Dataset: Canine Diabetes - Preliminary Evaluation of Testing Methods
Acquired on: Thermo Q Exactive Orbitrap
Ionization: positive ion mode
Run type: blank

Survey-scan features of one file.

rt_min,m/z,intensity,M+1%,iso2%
13.10,297.242,7.7e4,-,-
13.10,357.260,3.3e5,-,-
13.10,335.278,2.8e5,-,-
13.10,88.509,1.3e5,-,-
13.11,352.305,5.9e5,24,-
13.11,183.988,9.5e4,-,-
13.11,89.008,5.6e5,-,-
13.11,92.006,9.0e4,-,-
13.11,109.991,6.6e4,-,-
13.12,110.989,2.2e5,-,-
13.12,266.937,1.1e5,-,-
13.12,196.151,9.9e4,-,-
13.12,111.988,7.9e4,-,-
13.13,92.503,2.3e5,-,-
13.13,88.509,1.6e5,-,-
13.13,90.009,1.5e5,-,-
13.13,194.004,7.8e4,-,-
13.13,295.190,5.1e5,22,-
13.13,208.098,1.3e5,27,-
13.13,123.045,7.7e4,-,-
13.13,197.153,2.9e5,13,-
13.13,91.008,2.4e5,-,-
13.14,313.234,5.4e5,20,-
13.14,291.252,2.8e5,-,-
13.14,229.271,1.1e5,-,-
13.14,308.279,4.5e5,20,-
13.15,70.991,1.4e5,-,-
13.15,484.384,1.6e5,-,-
13.16,217.122,1.5e5,-,-
13.16,77.500,7.7e4,-,-
13.17,89.008,5.4e5,-,-
13.17,83.517,9.4e4,-,-
13.17,92.006,8.0e4,-,-
13.18,193.504,2.4e5,-,-
13.18,92.503,1.9e5,-,-
13.18,111.054,1.2e5,-,-
13.18,440.357,2.1e5,-,-
13.19,110.989,2.3e5,-,-
13.19,163.075,7.8e4,-,-
13.19,221.116,6.7e4,-,-
13.19,102.062,1.2e5,-,-
13.19,126.972,8.7e4,-,-
13.20,253.179,1.1e5,-,-
13.20,261.465,8.1e4,-,-
13.20,213.982,9.1e4,-,-
13.21,89.008,5.6e5,-,-
13.21,111.142,7.9e4,-,-
13.21,269.208,2.7e5,20,-
13.21,91.008,2.7e5,-,-
13.21,88.509,1.6e5,-,-
13.21,92.006,9.9e4,-,-
13.21,247.226,1.5e5,-,-
13.22,200.172,8.4e4,-,-
13.23,184.485,1.5e5,-,-
13.23,93.503,8.2e4,-,-
13.23,417.167,8.0e4,-,-
13.24,91.008,2.7e5,-,-
13.24,111.054,1.2e5,-,-
13.24,92.006,9.8e4,-,-
13.24,379.304,6.7e4,-,-
13.24,396.331,3.0e5,24,-
13.24,123.045,9.3e4,-,-
13.24,401.286,1.2e5,27,-
13.25,109.991,6.7e4,-,-
13.26,92.503,2.2e5,-,-
13.26,83.517,9.6e4,-,-
13.26,315.252,8.7e4,-,-
13.27,70.991,1.4e5,-,-
13.27,111.142,7.0e4,-,-
13.28,89.008,5.8e5,-,-
13.28,90.009,1.4e5,-,-
13.28,259.190,1.3e5,-,-
13.28,297.242,8.9e4,-,-
13.28,225.184,1.1e5,-,-
13.28,129.054,7.3e4,-,-
13.28,267.171,7.2e4,-,-
13.29,352.305,3.3e5,26,-
13.29,335.278,1.4e5,-,-
13.29,89.008,5.6e5,-,-
13.30,91.008,2.6e5,-,-
13.30,357.260,1.8e5,30,-
13.31,102.008,1.2e5,-,-
13.31,114.518,7.3e4,-,-
13.31,82.022,2.3e5,-,-
13.31,123.045,7.7e4,-,-
13.31,111.519,6.5e5,-,-
13.31,108.023,2.1e5,-,-
13.31,70.012,1.7e5,-,-
13.31,178.990,9.5e4,-,-
13.31,165.983,8.2e4,-,-
13.32,116.524,4.9e5,-,-
13.32,88.509,1.5e5,-,-
13.32,137.037,1.6e5,-,-
13.33,282.278,7.3e4,-,-
13.33,311.125,1.4e5,-,-
13.33,221.116,1.1e5,-,-
13.33,91.008,2.5e5,-,-
13.33,193.122,7.2e4,-,-
13.34,92.006,9.3e4,-,-
13.34,313.234,3.5e5,18,-
13.34,308.279,2.8e5,20,-
13.34,291.252,1.9e5,-,-
13.34,383.166,1.5e5,25,-
13.35,89.008,5.9e5,-,-
13.35,354.931,8.9e4,-,-
13.35,239.200,7.8e4,-,-
13.35,267.171,3.2e5,14,-
13.35,92.503,2.4e5,-,-
13.35,258.278,2.2e5,19,-
13.35,111.054,1.4e5,-,-
13.35,92.006,8.6e4,-,-
13.36,109.991,6.9e4,-,-
13.36,89.008,5.7e5,-,-
13.37,92.006,9.9e4,-,-
13.37,181.996,8.1e4,-,-
13.37,440.357,8.5e4,-,-
13.37,114.516,1.0e5,-,-
13.38,99.014,2.3e5,-,-
13.38,92.006,1.0e5,-,-
13.38,178.567,8.4e4,-,-
13.38,238.942,7.3e4,-,-
13.38,172.990,7.2e4,-,-
13.39,89.008,6.3e5,-,-
13.39,109.989,8.8e4,-,-
13.39,83.517,8.7e4,-,-
13.39,200.200,3.3e5,13,-
13.39,91.008,2.6e5,-,-
13.39,149.059,1.2e5,-,-
13.40,89.008,6.0e5,-,-
13.40,110.052,7.8e4,-,-
13.40,109.991,7.4e4,-,-
13.42,102.066,1.1e5,-,-
13.42,224.989,8.8e4,-,-
13.42,91.006,1.0e5,-,-
13.43,70.991,1.3e5,-,-
13.43,224.011,1.7e5,-,-
13.43,401.286,1.1e5,-,-
13.44,396.331,2.4e5,27,-
13.44,169.158,8.0e4,-,-
13.44,89.008,5.8e5,-,-
13.44,91.008,2.5e5,-,-
13.44,88.509,1.7e5,-,-
13.45,247.226,9.9e4,-,-
13.45,372.346,7.2e4,-,-
13.45,215.164,7.1e4,-,-
13.46,92.503,2.3e5,-,-
13.46,92.006,9.6e4,-,-
13.46,123.045,8.4e4,-,-
13.46,107.070,6.6e4,-,-
13.46,269.208,2.7e5,-,-
13.46,88.509,1.3e5,-,-
13.48,155.143,7.9e4,-,-
13.49,89.008,6.2e5,-,-
13.49,91.008,2.9e5,-,-
13.49,211.169,1.5e5,-,-
13.49,358.264,1.4e5,-,-
13.49,355.224,9.7e4,-,-
13.49,335.278,5.3e5,19,-
13.49,410.346,6.7e4,-,-
13.50,357.260,6.3e5,-,-
13.50,249.184,1.1e5,-,-
13.50,223.988,5.6e5,-,-
13.50,92.006,7.4e4,-,-
13.51,102.009,7.9e4,-,-
13.51,92.503,2.3e5,-,-
13.53,88.509,1.4e5,-,-
13.53,149.023,5.3e5,10,-
13.53,167.033,4.1e5,11,-
13.53,220.596,1.1e5,-,-
13.54,282.278,1.4e5,-,-
13.54,300.289,9.9e4,-,-
13.54,314.237,2.7e5,-,-
13.54,225.148,1.7e5,-,-
13.54,114.518,7.0e4,-,-
13.55,336.309,9.2e4,-,-
13.56,91.008,2.7e5,-,-
13.56,151.097,6.8e4,-,-
13.56,337.103,4.1e5,20,-
13.56,99.014,2.0e5,-,-
13.56,149.059,1.7e5,-,-
13.56,196.493,1.4e5,-,-
13.56,88.509,1.4e5,-,-
13.56,366.320,8.5e4,-,-
13.56,125.529,2.4e5,-,-
13.56,229.143,1.3e5,-,-
13.56,92.006,9.3e4,-,-
13.57,92.503,2.3e5,-,-
13.57,200.172,1.3e5,-,-
13.58,111.054,1.2e5,-,-
13.58,249.599,6.9e4,-,-
13.58,247.601,1.1e5,-,-
13.58,92.006,1.1e5,-,-
13.59,270.112,8.1e4,-,-
13.59,444.308,3.4e5,26,-
13.59,181.158,1.8e5,-,-
13.59,271.226,1.4e5,-,-
13.59,91.005,1.2e5,-,-
13.59,260.128,9.2e4,-,-
13.59,499.313,7.7e4,-,-
13.59,167.998,3.4e5,13,-
13.59,269.115,2.0e5,31,-
13.59,248.601,1.8e5,25,-
13.59,239.615,1.5e5,-,-
13.59,202.509,1.3e5,-,-
13.59,457.302,1.0e5,-,-
13.60,142.122,8.9e4,-,-
13.60,115.964,9.0e4,-,-
13.61,70.012,1.5e5,-,-
13.61,196.993,9.7e4,-,-
13.61,322.294,7.5e4,-,-
13.61,119.013,1.9e5,-,-
13.62,327.250,9.4e4,-,-
13.63,264.252,1.2e5,-,-
13.63,225.221,7.4e4,-,-
13.63,247.226,4.2e5,18,-
13.64,89.008,6.4e5,-,-
13.64,111.053,2.1e5,-,-
13.64,90.009,1.3e5,-,-
13.64,92.006,9.5e4,-,-
13.65,786.603,7.2e4,-,-
13.65,88.509,1.3e5,-,-
13.65,89.008,5.9e5,-,-
13.65,200.995,7.0e4,-,-
13.66,74.096,2.5e5,-,-
13.66,240.231,1.8e5,21,-
13.66,372.346,8.8e4,-,-
13.66,109.991,7.2e4,-,-
13.66,153.127,9.7e4,-,-
13.67,261.465,7.5e4,-,-
13.67,102.008,6.7e4,-,-
13.67,91.008,3.3e5,-,-
13.67,110.988,2.5e5,-,-
13.67,207.501,1.4e5,-,-
13.68,282.278,1.4e5,-,-
13.68,92.006,8.2e4,-,-
13.68,102.055,6.9e4,-,-
13.69,251.127,1.1e5,-,-
13.69,300.289,8.8e4,-,-
13.70,110.990,2.8e5,-,-
13.70,119.025,2.0e5,-,-
13.70,92.006,1.1e5,-,-
13.70,265.215,7.8e4,-,-
13.70,110.897,7.6e4,-,-
13.71,211.205,1.3e5,-,-
13.72,70.991,1.6e5,-,-
13.73,91.008,2.7e5,-,-
13.74,101.011,7.6e4,-,-
13.74,316.320,1.8e5,26,-
13.75,256.263,1.0e5,-,-
13.75,117.024,7.3e4,-,-
13.75,92.006,9.9e4,-,-
13.76,149.988,1.3e5,-,-
13.76,99.014,2.1e5,-,-
13.77,327.250,7.0e4,-,-
13.77,297.242,7.4e4,-,-
13.77,279.101,5.5e5,23,-
13.77,325.142,1.3e5,-,-
13.78,91.008,3.0e5,-,-
13.78,92.006,1.1e5,-,-
13.78,232.061,8.1e4,-,-
13.78,354.284,6.9e4,-,-
13.78,251.069,2.5e5,18,-
13.78,347.124,2.1e5,26,-
13.78,267.195,1.1e5,-,-
13.78,252.574,7.1e4,-,-
13.79,111.053,2.0e5,-,-
13.81,181.988,5.0e5,-,-
13.82,92.006,1.1e5,-,-
13.82,142.991,9.5e4,-,-
13.83,111.142,7.3e4,-,-
13.83,89.008,6.4e5,-,-
13.83,102.055,7.5e4,-,-
13.83,70.991,1.5e5,-,-
13.83,219.174,8.8e4,-,-
13.84,114.518,9.1e4,-,-
13.85,111.051,2.7e5,-,-
13.85,91.008,3.5e5,-,-
13.86,91.027,1.4e5,-,-
13.86,88.509,1.3e5,-,-
13.86,92.503,2.5e5,-,-
13.86,193.158,6.8e4,-,-
13.86,101.011,6.7e4,-,-
13.87,92.006,1.1e5,-,-
13.88,445.255,6.9e4,-,-
13.88,91.027,1.2e5,-,-
13.88,405.262,1.5e5,21,-
13.89,371.100,2.4e5,34,24
13.89,406.137,2.2e5,37,-
13.89,297.082,1.6e5,28,-
13.89,237.019,1.1e5,-,-
13.89,190.071,1.3e5,-,-
13.89,281.247,7.2e4,-,-
13.89,234.546,2.2e5,36,-
13.89,223.063,1.4e5,-,-
13.90,92.503,2.5e5,-,-
13.90,707.166,1.5e5,56,-
13.90,114.517,8.3e4,-,-
13.90,92.006,1.0e5,-,-
13.91,90.009,1.2e5,-,-
13.91,89.008,6.4e5,-,-
13.92,366.321,8.2e4,-,-
13.92,113.518,4.1e5,-,-
13.93,272.258,7.8e4,-,-
13.93,327.250,1.7e5,21,-
13.94,322.294,1.5e5,-,-
13.95,305.268,1.1e5,-,-
13.95,111.053,2.1e5,-,-
13.96,92.006,1.0e5,-,-
13.96,140.951,9.0e4,-,-
13.96,114.517,7.6e4,-,-
13.96,255.231,1.8e5,-,-
13.96,316.320,1.4e5,-,-
13.96,237.184,8.0e4,-,-
13.97,704.211,1.6e5,48,-
13.97,225.221,1.1e5,-,-
13.97,703.213,2.1e5,-,-
13.97,243.135,9.2e4,-,-
13.97,454.373,8.3e4,-,-
13.97,91.027,1.3e5,-,-
13.98,113.035,7.0e4,-,-
13.98,89.008,6.2e5,-,-
13.98,92.006,1.1e5,-,-
13.99,325.142,1.5e5,30,-
13.99,91.027,7.8e4,-,-
13.99,212.627,7.7e4,-,-
14.01,702.213,3.2e5,-,-
14.01,89.008,6.5e5,-,-
14.02,110.990,2.9e5,-,-
14.02,92.503,2.7e5,-,-
14.02,88.509,1.5e5,-,-
14.02,109.990,6.8e4,-,-
14.02,82.022,1.3e5,-,-
14.02,271.226,1.1e5,-,-
14.02,153.993,1.2e5,-,-
14.02,111.987,1.1e5,-,-
14.02,131.494,7.1e4,-,-
14.03,99.014,1.6e5,-,-
14.03,88.509,1.1e5,-,-
14.03,709.166,9.0e4,-,-
14.03,112.050,1.1e5,-,-
14.03,114.518,8.9e4,-,-
14.04,70.991,1.7e5,-,-
14.04,111.143,8.5e4,-,-
14.04,88.509,1.1e5,-,-
14.04,410.347,1.7e5,23,-
14.04,229.085,8.1e4,-,-
14.05,415.302,7.2e4,-,-
14.05,322.294,6.8e4,-,-
14.06,327.077,8.7e4,-,-
14.07,119.082,9.5e4,-,-
14.07,281.913,7.4e4,-,-
14.07,92.004,7.0e4,-,-
14.07,90.009,1.0e5,-,-
14.07,101.011,6.7e4,-,-
14.08,92.503,2.6e5,-,-
14.08,111.985,1.1e5,-,-
14.08,82.022,1.0e5,-,-
14.08,365.153,7.6e4,-,-
14.08,91.027,1.1e5,-,-
14.09,92.006,1.1e5,-,-
14.09,120.055,8.6e4,-,-
14.10,102.066,1.1e5,-,-
14.10,208.205,7.9e4,-,-
14.10,293.174,7.7e4,-,-
14.10,114.517,7.6e4,-,-
14.10,129.524,7.2e4,-,-
14.10,131.022,1.6e5,-,-
14.10,82.022,8.6e4,-,-
14.10,282.909,2.2e5,-,-
14.10,111.142,7.3e4,-,-
14.11,283.224,2.5e5,22,-
14.11,112.050,1.2e5,-,-
14.11,91.027,1.1e5,-,-
14.11,295.226,9.4e4,-,-
14.11,82.022,8.7e4,-,-
14.11,169.158,8.4e4,-,-
14.12,249.184,5.7e5,16,-
14.12,366.320,5.3e5,-,-
14.12,371.276,3.1e5,17,-
14.12,349.294,1.9e5,25,-
14.12,261.242,1.1e5,-,-
14.12,92.006,1.1e5,-,-
14.14,89.008,6.4e5,-,-
14.14,92.503,3.0e5,-,-
14.15,363.219,4.2e5,23,-
14.15,70.991,1.4e5,-,-
14.15,90.008,1.0e5,-,-
14.15,251.099,8.4e4,-,-
14.15,82.022,8.4e4,-,-
14.16,114.517,9.0e4,-,-
14.16,111.053,2.1e5,-,-
14.16,300.289,1.7e5,26,-
14.16,88.509,1.1e5,-,-
14.16,130.035,9.6e4,-,-
14.17,92.006,1.0e5,-,-
14.17,111.142,6.9e4,-,-
14.18,229.590,1.0e5,-,-
14.18,322.237,3.0e5,22,-
14.18,208.079,2.3e5,24,-
14.18,219.606,2.2e5,34,-
